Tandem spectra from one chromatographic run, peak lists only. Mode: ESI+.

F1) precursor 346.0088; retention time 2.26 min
# Peak m/z	relative abundance (%)
346.0085	6
314.0849	4
302.0191	56
258.0297	100
243.0061	24
230.0343	4
229.9986	10
217.0270	4
214.0398	14
212.0242	15
199.0164	13
186.0451	14
186.0085	7
183.9930	4
172.0292	4
168.0342	7
154.0189	3
112.0993	37

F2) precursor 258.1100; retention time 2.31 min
# Peak m/z	relative abundance (%)
258.1121	100
199.0367	1
184.0732	6
124.9996	3
104.1068	92

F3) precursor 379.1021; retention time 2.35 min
# Peak m/z	relative abundance (%)
321.0494	100
312.1608	37
204.0292	36
197.9313	37
191.0913	40
174.9371	34
114.0032	35

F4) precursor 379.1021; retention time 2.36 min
# Peak m/z	relative abundance (%)
370.7064	20
362.2204	10
361.1140	31
351.3081	2
350.1126	3
348.0994	3
347.3113	6
343.3066	9
337.3368	3
335.3394	2
332.2604	4
325.2328	2
321.7901	8
321.0625	100
319.3698	5
272.2397	5
195.0392	2
123.0607	3

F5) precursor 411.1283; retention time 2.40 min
# Peak m/z	relative abundance (%)
368.2279	8
353.0737	13
324.0853	6
285.0049	5
281.1269	7
227.0679	100
197.0578	14
184.0730	23
174.8814	5
127.0152	31
97.9743	6

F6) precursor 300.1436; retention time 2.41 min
# Peak m/z	relative abundance (%)
283.1372	100
282.2612	18
272.3170	4
271.2062	8
268.3134	3
258.0117	5
254.2418	8
241.2790	2
240.1474	9
239.1528	3
227.1765	4
191.2392	3
173.0971	4
168.1740	4
160.1483	3
153.0101	3
135.8474	3
115.9988	5

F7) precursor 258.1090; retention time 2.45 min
# Peak m/z	relative abundance (%)
184.0731	9
124.9996	5
117.0768	2
104.1067	100

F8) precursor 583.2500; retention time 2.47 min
# Peak m/z	relative abundance (%)
583.2451	100
566.2193	13
565.2690	7
555.2326	1
540.3116	1
539.2773	6
538.0571	1
524.2973	1
523.2974	1
522.5562	1
510.2186	1
447.1784	1
299.1490	9
298.2204	4
297.1377	68
296.1835	2
285.0856	2
253.0214	1

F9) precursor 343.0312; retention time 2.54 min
# Peak m/z	relative abundance (%)
325.2585	81
307.2028	15
301.0082	35
285.2219	17
282.2013	100
268.2900	12
251.2616	8
250.1501	14
243.1341	13
240.1949	34
219.1757	27
213.2572	21
211.1047	14
210.0459	9
203.0345	13
199.0179	19
195.1613	13
183.1943	16

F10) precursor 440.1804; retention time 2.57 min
# Peak m/z	relative abundance (%)
364.7325	5
362.8370	9
358.1490	35
276.0720	8
261.3208	6
253.0862	9
227.0685	12
186.9116	40
184.0730	36
164.9292	19
162.0931	7
158.1203	6
132.0014	6
128.9534	100
96.1147	6

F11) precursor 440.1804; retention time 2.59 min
# Peak m/z	relative abundance (%)
423.0752	21
422.2899	31
408.3256	13
405.2202	6
397.9421	8
397.1365	7
396.2303	10
394.2242	8
382.0257	17
380.9193	7
380.0803	11
367.3000	7
359.0313	11
358.0876	36
355.0432	7
353.0369	100
310.2118	6
184.1272	15

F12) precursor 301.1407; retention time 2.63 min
# Peak m/z	relative abundance (%)
284.1746	36
283.1349	100
273.2722	8
269.1004	33
265.1894	7
259.1897	10
256.9500	46
255.1612	49
245.1675	15
242.9965	7
241.2069	14
240.3015	82
227.1345	12
219.0924	18
213.1116	7
197.0471	7
165.0082	27
161.1705	11

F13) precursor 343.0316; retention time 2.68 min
# Peak m/z	relative abundance (%)
326.2973	21
325.1258	54
314.9532	35
313.0000	23
311.2666	100
300.8625	88
282.7461	42
269.0880	36
261.1314	84
255.0630	37
239.1205	17
229.1163	32
225.1285	19
211.0302	60
189.0966	41
187.0842	25
122.9900	22
93.0252	17

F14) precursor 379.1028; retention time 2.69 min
# Peak m/z	relative abundance (%)
361.1307	13
351.1472	3
347.1859	9
346.2541	3
343.1904	2
337.2560	3
320.9994	100
319.2915	7
315.1169	3
297.0516	25
291.1898	7
263.2564	5
249.3102	4
223.0323	3
215.1412	3
209.1934	3
207.1495	3
195.1113	4

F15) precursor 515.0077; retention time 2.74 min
# Peak m/z	relative abundance (%)
268.9984	48
268.9160	4
186.9953	100
186.9135	1
128.9534	2
104.9921	33

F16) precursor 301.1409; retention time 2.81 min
# Peak m/z	relative abundance (%)
284.0945	20
283.1380	28
269.0779	18
259.2313	6
257.0265	15
255.1739	15
245.1327	10
243.1876	10
242.1127	4
241.1664	15
240.2562	100
229.1357	4
227.1022	6
219.1397	16
197.0674	7
171.0824	7
164.8600	14
149.0190	4

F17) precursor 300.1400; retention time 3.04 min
# Peak m/z	relative abundance (%)
284.8830	4
283.0787	100
282.2472	44
281.0758	4
277.2051	5
271.1653	3
259.1833	19
254.8109	6
241.1801	9
240.0945	16
236.0888	3
230.1277	4
223.1629	5
202.2172	3
197.0944	6
169.1487	4
167.9809	14
123.0807	5

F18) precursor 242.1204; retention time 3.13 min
# Peak m/z	relative abundance (%)
225.1093	40
224.0386	100
214.2140	7
210.2484	27
208.1004	22
206.0732	7
201.0155	9
200.1383	30
196.2422	11
184.1214	9
182.9507	7
182.0443	24
168.1812	7
167.0938	12
165.0127	7
155.8577	7
153.1767	6
137.1616	8

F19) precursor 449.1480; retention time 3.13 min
# Peak m/z	relative abundance (%)
445.4873	2
432.1502	3
432.0926	3
430.7795	9
393.0863	100
346.8456	3
337.0237	49
328.8338	90
260.9924	14
226.8866	5
222.9133	2
164.9303	4
164.1555	2
142.9477	3
131.1371	2
128.9532	3
126.0627	2

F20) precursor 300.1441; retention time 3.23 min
# Peak m/z	relative abundance (%)
285.1831	5
283.1691	100
282.2413	24
281.2862	3
279.8922	5
265.2750	4
258.1173	5
254.1237	5
242.1205	6
241.0573	13
240.0793	5
204.1365	3
183.1264	3
182.0193	4
177.1060	3
167.8363	9
105.9751	4
99.1368	8

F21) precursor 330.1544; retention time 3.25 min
# Peak m/z	relative abundance (%)
313.2798	20
312.2638	22
298.2791	28
295.3204	6
284.2710	5
272.1595	4
271.1787	9
270.2909	38
269.3206	11
268.2478	10
267.1429	5
230.0557	4
213.1886	4
207.0946	100
186.0934	25
145.0523	8
124.0912	6
85.0942	6

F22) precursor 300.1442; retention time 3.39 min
# Peak m/z	relative abundance (%)
283.1013	100
282.1761	29
280.8911	5
272.1738	5
267.9082	9
265.1978	3
255.1437	17
254.1654	5
242.1611	4
240.2853	9
225.8139	5
210.0410	5
199.0904	7
197.1870	5
185.7928	5
168.1816	23
157.1940	4
123.0140	16

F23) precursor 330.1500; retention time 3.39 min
# Peak m/z	relative abundance (%)
270.1778	20
258.0974	9
207.1244	9
186.0581	100
145.1043	63

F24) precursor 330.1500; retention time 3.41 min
# Peak m/z	relative abundance (%)
313.2000	17
312.2002	24
288.9333	5
288.0580	5
272.1200	8
271.1835	42
270.1277	58
269.2477	14
268.2037	9
266.9831	7
258.0699	5
207.0133	100
197.9144	5
187.1075	7
186.0455	16
149.1053	5
145.0495	5
85.0160	9

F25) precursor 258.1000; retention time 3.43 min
# Peak m/z	relative abundance (%)
249.2741	9
243.1649	8
241.1730	100
230.1532	7
202.1525	8
198.0462	28
195.0925	12
186.0123	11
174.1696	7
170.1196	8
154.1364	9
137.1772	7
133.8684	8
131.1106	7
113.1453	6
104.0853	9
99.0534	20
86.0692	6

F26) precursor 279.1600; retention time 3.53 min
# Peak m/z	relative abundance (%)
261.2224	3
260.8620	5
180.9037	2
149.0232	100

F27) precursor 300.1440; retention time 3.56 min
# Peak m/z	relative abundance (%)
283.1268	100
282.3000	67
281.2828	5
271.0093	4
268.2863	5
264.1837	6
254.2150	18
253.1841	5
240.1055	23
224.1416	5
212.0581	6
207.0681	4
196.0656	3
185.1477	3
171.1137	13
157.0296	4
150.9494	8
130.1273	3

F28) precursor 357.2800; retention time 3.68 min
# Peak m/z	relative abundance (%)
339.3082	100
321.2158	37
275.1518	76
261.2315	47
247.1106	73
243.2158	56
235.0993	40
229.1223	39
221.0910	88
215.1037	49
203.0930	20
201.1265	26
195.0688	20
189.1311	32
175.1037	30
161.0811	23
149.0867	28
135.0081	25

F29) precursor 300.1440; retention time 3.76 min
# Peak m/z	relative abundance (%)
283.1524	73
282.2937	100
272.0360	4
270.1591	5
268.9456	8
254.1670	9
240.9768	6
240.2358	18
226.2238	3
222.0712	4
214.1676	3
212.1405	6
199.9875	7
199.0884	5
172.1377	3
167.8055	10
165.0253	7
155.0034	4

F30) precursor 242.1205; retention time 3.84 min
# Peak m/z	relative abundance (%)
232.0180	10
225.0983	62
224.1908	100
223.1736	10
214.0437	9
207.1403	8
205.1397	7
201.1081	8
200.0709	29
197.0993	12
184.0057	8
182.0955	36
172.1432	6
153.0478	7
125.9767	18
123.0995	9
104.0177	6
96.0705	12

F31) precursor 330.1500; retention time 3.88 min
# Peak m/z	relative abundance (%)
313.1224	25
312.1055	18
311.2272	5
294.1779	12
285.2265	5
284.2091	5
272.1915	11
271.1452	69
270.1864	5
268.2289	17
254.0547	25
253.0765	10
251.9258	11
207.1469	100
187.0960	8
186.0570	14
169.1841	6
85.0336	8

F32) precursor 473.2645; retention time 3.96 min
# Peak m/z	relative abundance (%)
456.4821	7
455.3316	100
454.2789	9
437.3420	50
431.8984	10
427.3491	11
415.1562	6
413.4419	12
385.2588	5
377.3704	7
371.1895	20
365.2558	6
363.3174	8
353.3127	5
341.3096	9
325.3157	6
231.2221	5
180.9544	5

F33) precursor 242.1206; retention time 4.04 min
# Peak m/z	relative abundance (%)
225.1480	84
214.1987	35
210.1459	71
207.0926	33
200.0962	62
184.0674	48
183.1523	65
182.1256	100
181.1083	34
169.1071	29
158.0330	22
150.0846	37
136.9060	22
133.9435	30
114.0920	30
110.9798	21
108.1050	26
101.0946	35

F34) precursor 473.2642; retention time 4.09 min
# Peak m/z	relative abundance (%)
456.4904	17
455.3510	100
441.2227	13
437.3655	55
431.7852	13
417.1922	24
415.1066	21
414.0362	11
413.1841	24
399.2571	18
391.3753	10
388.1352	10
371.2118	32
369.2634	10
360.1865	10
357.3148	30
261.1979	18
211.1761	19

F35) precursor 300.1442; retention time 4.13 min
# Peak m/z	relative abundance (%)
283.1045	100
282.2252	69
272.2180	6
268.1766	4
266.1746	5
264.1760	8
258.1277	7
254.2570	15
240.1844	4
225.9793	4
219.1945	6
212.2165	7
167.9722	9
152.0016	4
151.0473	4
149.1030	3
145.0856	9
111.9872	5

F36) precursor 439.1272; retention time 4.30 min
# Peak m/z	relative abundance (%)
421.1792	2
409.0594	1
382.9501	26
327.0186	1
313.0364	100
283.0683	6
259.0234	1
245.0638	1
227.0527	2
209.0515	2
194.9454	49
178.9841	2
164.9265	3

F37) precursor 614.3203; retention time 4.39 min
# Peak m/z	relative abundance (%)
605.5971	5
527.2163	25
468.0943	6
458.4590	6
440.1324	7
401.2083	78
284.0540	6
245.0928	23
227.0677	100
222.0499	6
197.0564	19
169.0475	5
141.1124	6
133.0394	5
127.0156	20

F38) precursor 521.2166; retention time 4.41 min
# Peak m/z	relative abundance (%)
504.3488	38
503.3195	48
502.3205	100
489.4031	9
485.4306	22
467.4416	16
457.5392	11
452.8998	8
433.3712	13
392.8111	22
391.9895	20
365.0603	11
363.4498	10
347.2366	48
321.1107	13
313.1655	11
264.3208	41
183.9894	12

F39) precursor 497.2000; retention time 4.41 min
# Peak m/z	relative abundance (%)
497.1962	87
441.1328	100
440.1312	72
439.1278	15
371.1879	52
370.1853	51
369.1819	18
315.1251	20
314.1231	28
313.1195	17
284.1126	10
283.1090	8
197.0461	18
196.0448	28
195.0415	51
182.0293	9
181.0259	26
127.0153	10

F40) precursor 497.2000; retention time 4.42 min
# Peak m/z	relative abundance (%)
441.0698	59
440.1216	100
439.1688	24
371.1703	5
370.1662	11
369.1945	3
314.1054	1
194.9842	3

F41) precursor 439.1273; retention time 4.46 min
# Peak m/z	relative abundance (%)
409.0929	2
382.9951	34
327.1586	1
313.1020	100
297.0526	1
283.0607	7
259.0414	2
245.0209	2
209.0861	1
194.9814	69
178.9764	2
165.0270	3

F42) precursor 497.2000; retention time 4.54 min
# Peak m/z	relative abundance (%)
497.1963	87
441.1329	100
440.1314	62
439.1284	10
371.1880	57
370.1855	40
369.1824	18
315.1249	19
314.1230	24
313.1193	14
284.1122	8
197.0460	20
196.0449	23
195.0416	53
182.0292	7
181.0260	20
179.0468	7
127.0154	9

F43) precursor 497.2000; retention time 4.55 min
# Peak m/z	relative abundance (%)
441.0828	85
440.1260	100
439.2002	21
384.0272	1
371.1829	7
370.1830	12
369.1943	3
314.1354	1
196.0173	1
195.0304	3

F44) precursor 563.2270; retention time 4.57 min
# Peak m/z	relative abundance (%)
504.2789	3
503.2750	4
495.1906	100
464.7495	1
439.1282	65
383.0658	2
369.1826	20
313.1197	7
283.1107	3
245.0941	1
209.0565	1
195.0417	26
181.0261	3
179.0474	2
165.0304	2
146.9812	1
127.0156	2
104.1066	2

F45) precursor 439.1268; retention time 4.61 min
# Peak m/z	relative abundance (%)
421.0576	2
409.1443	2
383.0700	44
327.1514	1
313.1585	78
297.1862	2
283.1837	5
259.1571	3
245.0391	1
209.0045	1
195.0446	100
179.1929	2
165.0045	5

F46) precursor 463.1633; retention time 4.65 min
# Peak m/z	relative abundance (%)
445.2861	4
444.4649	1
407.0598	100
351.0021	5
274.9976	13
253.2166	2
245.1050	2
188.9890	3
147.1452	1

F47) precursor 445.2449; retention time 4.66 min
# Peak m/z	relative abundance (%)
428.8581	69
427.3038	100
417.3783	6
409.2920	31
403.0821	8
387.1425	14
385.9431	4
359.9622	7
357.0421	4
346.8717	5
333.1079	6
325.1840	5
319.2061	8
315.0984	10
222.9514	4
197.1425	4
171.1696	4
137.1054	5

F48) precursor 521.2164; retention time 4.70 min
# Peak m/z	relative abundance (%)
504.3680	34
503.4221	100
502.5650	85
491.3373	8
489.4797	8
485.2885	29
463.3042	9
461.0014	13
449.5360	8
447.1150	6
423.0631	16
408.3737	5
405.2861	10
365.2491	8
347.3251	46
329.3392	11
303.3350	12
279.3178	20

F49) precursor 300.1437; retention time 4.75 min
# Peak m/z	relative abundance (%)
283.1073	100
282.1968	62
280.2482	5
268.2852	6
253.1394	7
241.1468	22
229.1986	6
223.2393	10
214.0098	6
212.1685	3
200.1677	3
199.0937	8
198.0427	6
167.9997	8
161.1693	9
141.0797	6
140.0956	3
107.0157	4

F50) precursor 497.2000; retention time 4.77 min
# Peak m/z	relative abundance (%)
497.1960	66
441.1328	100
440.1310	47
439.1278	8
371.1879	20
370.1851	14
369.1820	7
315.1248	10
314.1227	8
313.1201	5
247.0987	6
245.0943	6
197.0461	43
196.0448	53
195.0415	94
181.0257	7
166.0341	5
165.0311	10

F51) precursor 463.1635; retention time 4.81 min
# Peak m/z	relative abundance (%)
463.1610	62
454.4002	1
446.1644	2
445.2467	5
444.3070	1
407.1081	100
352.0440	1
351.1226	9
275.9818	2
275.0047	22
253.1396	4
245.1343	2
189.1148	2

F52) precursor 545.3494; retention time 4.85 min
# Peak m/z	relative abundance (%)
528.4630	22
527.4924	98
526.8715	65
513.3496	25
509.2361	25
501.3157	19
495.2424	17
487.2945	25
486.3246	26
485.0951	100
484.2277	16
463.2334	25
460.4401	22
447.0439	27
423.3882	50
415.0806	21
391.2818	17
383.1716	24

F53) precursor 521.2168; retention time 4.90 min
# Peak m/z	relative abundance (%)
504.2911	24
503.3870	100
502.4356	62
489.4279	7
485.1728	27
467.3096	12
463.1132	13
461.2915	9
422.9695	9
385.0782	7
365.2982	9
347.1790	98
329.2752	17
301.1049	5
297.1137	9
279.1214	35
264.2787	7
207.1117	10

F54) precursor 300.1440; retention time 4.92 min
# Peak m/z	relative abundance (%)
283.1957	83
282.2916	100
268.1244	27
265.2935	17
264.1995	25
258.0711	12
255.2584	13
254.0951	36
247.2540	7
240.2577	24
236.9881	8
227.2056	6
207.2100	6
197.1561	9
168.1122	53
166.0432	12
98.1114	6
97.0256	7

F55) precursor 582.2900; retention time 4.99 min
# Peak m/z	relative abundance (%)
495.1906	100
482.4625	16
459.1552	19
439.1292	40
438.9102	17
261.1988	14
222.0121	45
183.1463	15
120.8436	14

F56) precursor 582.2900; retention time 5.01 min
# Peak m/z	relative abundance (%)
573.1856	3
565.1816	13
564.2461	15
563.5082	8
561.8072	3
550.4428	5
547.3432	3
540.6224	3
528.8329	6
522.4261	8
521.7500	5
519.1522	3
496.9842	3
495.1267	100
484.8856	21
483.6970	4
481.3459	3
221.9719	4

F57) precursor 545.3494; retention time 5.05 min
# Peak m/z	relative abundance (%)
531.0471	11
527.3395	100
526.6411	10
513.3551	18
512.5126	12
501.1560	12
495.4024	11
488.0664	24
487.0897	10
485.1292	62
481.8097	15
457.2629	10
455.4016	23
447.0385	13
429.1989	13
396.0345	10
341.3721	14
225.0794	15

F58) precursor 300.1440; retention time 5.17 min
# Peak m/z	relative abundance (%)
300.1450	100
283.9972	11
283.1803	69
282.1837	55
265.2892	13
263.9844	11
259.0683	4
258.0750	6
254.1594	10
244.1153	12
240.1471	8
218.9452	8
207.2242	6
184.1218	5
147.1524	7
139.9608	8
107.0677	5
97.1234	6

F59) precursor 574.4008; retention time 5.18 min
# Peak m/z	relative abundance (%)
556.1849	17
533.0670	29
498.2908	15
493.7402	46
424.4442	16
413.7788	33
407.1168	15
375.1720	23
317.7240	17
285.0230	17
184.0734	100
104.1072	20

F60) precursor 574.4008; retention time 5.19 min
# Peak m/z	relative abundance (%)
566.0386	21
565.2032	47
557.2253	40
556.3071	100
555.5270	23
542.3530	17
541.5068	11
539.2590	13
538.2374	16
537.1832	12
530.0536	10
511.0771	10
507.9372	16
487.2314	10
476.6542	10
384.1855	11
301.1819	19
184.0616	18

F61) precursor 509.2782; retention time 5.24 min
# Peak m/z	relative abundance (%)
509.2828	87
500.7036	4
492.1494	4
491.1436	17
473.4173	2
465.1367	2
455.3328	2
454.1039	6
453.1182	100
451.3508	2
449.2559	6
437.0201	3
411.2797	2
389.1527	2
383.3143	3
339.2901	6
211.0294	2
209.1237	7

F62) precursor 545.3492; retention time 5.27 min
# Peak m/z	relative abundance (%)
538.8130	16
536.4841	32
528.2264	24
527.3241	100
526.2870	15
513.4025	48
509.4085	38
487.2183	15
486.0823	21
484.9718	60
478.1633	24
473.1738	22
456.9884	16
419.1559	40
414.8677	17
369.1668	22
300.0515	15
244.9958	22

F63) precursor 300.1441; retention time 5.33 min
# Peak m/z	relative abundance (%)
284.1858	16
283.2538	100
272.1129	10
269.1618	9
268.1512	19
265.0211	23
264.0662	17
258.8065	16
258.0581	6
254.2224	9
253.2014	8
212.2641	9
193.0845	19
181.0921	7
168.1676	14
166.2029	24
147.0808	10
125.0620	9

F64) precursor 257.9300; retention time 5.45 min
# Peak m/z	relative abundance (%)
241.2272	82
240.3048	100
239.0273	24
229.2340	14
223.2095	11
217.1012	15
214.9112	20
213.0353	17
201.1431	11
199.1010	15
197.9684	18
197.0757	17
195.1140	9
186.1172	12
180.0381	13
170.1322	11
161.1262	8
137.0782	12

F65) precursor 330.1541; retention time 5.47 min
# Peak m/z	relative abundance (%)
313.2415	34
312.2579	16
311.2975	5
298.9864	7
289.2226	4
284.7135	4
277.2248	6
272.2885	8
270.3103	8
268.2670	72
253.1282	6
231.1209	5
209.1355	5
207.2340	100
206.2323	5
186.0894	28
124.0974	6
99.0922	8

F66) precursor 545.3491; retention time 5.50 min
# Peak m/z	relative abundance (%)
536.4492	12
528.1965	10
527.2966	100
526.5473	31
513.3470	10
512.7339	17
510.0955	11
491.3969	23
485.4704	29
483.3873	12
482.2352	17
460.0751	17
447.0543	33
444.9509	13
433.4164	18
413.2078	10
243.2044	20
165.9449	12

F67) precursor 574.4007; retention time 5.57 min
# Peak m/z	relative abundance (%)
533.0604	48
418.4484	26
331.9592	22
184.0724	100
140.9017	27
136.1709	23
98.1056	25

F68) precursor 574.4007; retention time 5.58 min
# Peak m/z	relative abundance (%)
557.3575	70
556.2090	100
542.3032	13
539.4477	10
538.3703	20
537.5963	7
533.0523	8
524.5424	15
517.6067	6
516.3708	19
511.2602	8
489.1298	16
488.1827	8
487.3877	12
455.2849	9
444.3464	7
437.3448	7
362.1713	9

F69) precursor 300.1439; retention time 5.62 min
# Peak m/z	relative abundance (%)
283.0681	100
282.0936	91
269.1218	14
268.1435	12
265.1430	11
240.0208	48
236.9736	38
226.0736	39
223.2818	11
198.1714	27
177.9797	12
168.0734	39
163.0687	12
159.1445	38
152.9506	11
141.0428	15
125.0435	13
72.0965	14

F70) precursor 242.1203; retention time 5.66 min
# Peak m/z	relative abundance (%)
225.1193	67
224.0594	100
213.0791	11
210.0693	11
207.1677	8
200.0799	18
196.8521	14
196.2389	7
189.1568	8
184.1535	14
182.8613	8
182.0893	29
181.1917	11
179.0770	6
168.9456	7
168.1382	11
151.8842	7
81.0231	8

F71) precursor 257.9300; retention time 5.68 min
# Peak m/z	relative abundance (%)
241.1210	100
240.1666	65
239.1227	51
225.2873	25
216.0094	8
215.0345	11
200.0300	9
197.2336	10
189.9091	10
180.1481	13
167.0396	8
163.0752	19
159.0123	8
142.0098	9
138.1399	9
136.9135	8
130.1140	13
70.0032	10

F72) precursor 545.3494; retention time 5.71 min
# Peak m/z	relative abundance (%)
545.3488	84
528.1320	25
527.3366	65
525.9597	19
513.5805	18
511.3337	18
499.2202	27
489.4279	16
487.4179	24
485.1585	33
483.1979	15
444.9428	100
441.4978	14
425.0840	23
387.3452	12
369.2726	20
285.1684	16
206.1602	12

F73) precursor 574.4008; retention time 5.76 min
# Peak m/z	relative abundance (%)
459.8528	34
455.1909	43
213.1742	33
169.0629	31
133.0855	100

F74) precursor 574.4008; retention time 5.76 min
# Peak m/z	relative abundance (%)
557.4700	40
556.4906	100
555.6182	80
542.3082	24
541.4514	15
538.6200	22
525.9466	26
524.6510	71
520.4362	69
513.9465	24
489.1077	22
488.3694	21
487.3434	31
455.3047	17
410.7410	16
402.2505	15
381.2112	16
371.2116	16

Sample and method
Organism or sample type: Homo sapiens
Acquired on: LTQ Velos ETD
Method: LC-MS/MS lipidomics, positive mode
Material: blood plasma
Clinical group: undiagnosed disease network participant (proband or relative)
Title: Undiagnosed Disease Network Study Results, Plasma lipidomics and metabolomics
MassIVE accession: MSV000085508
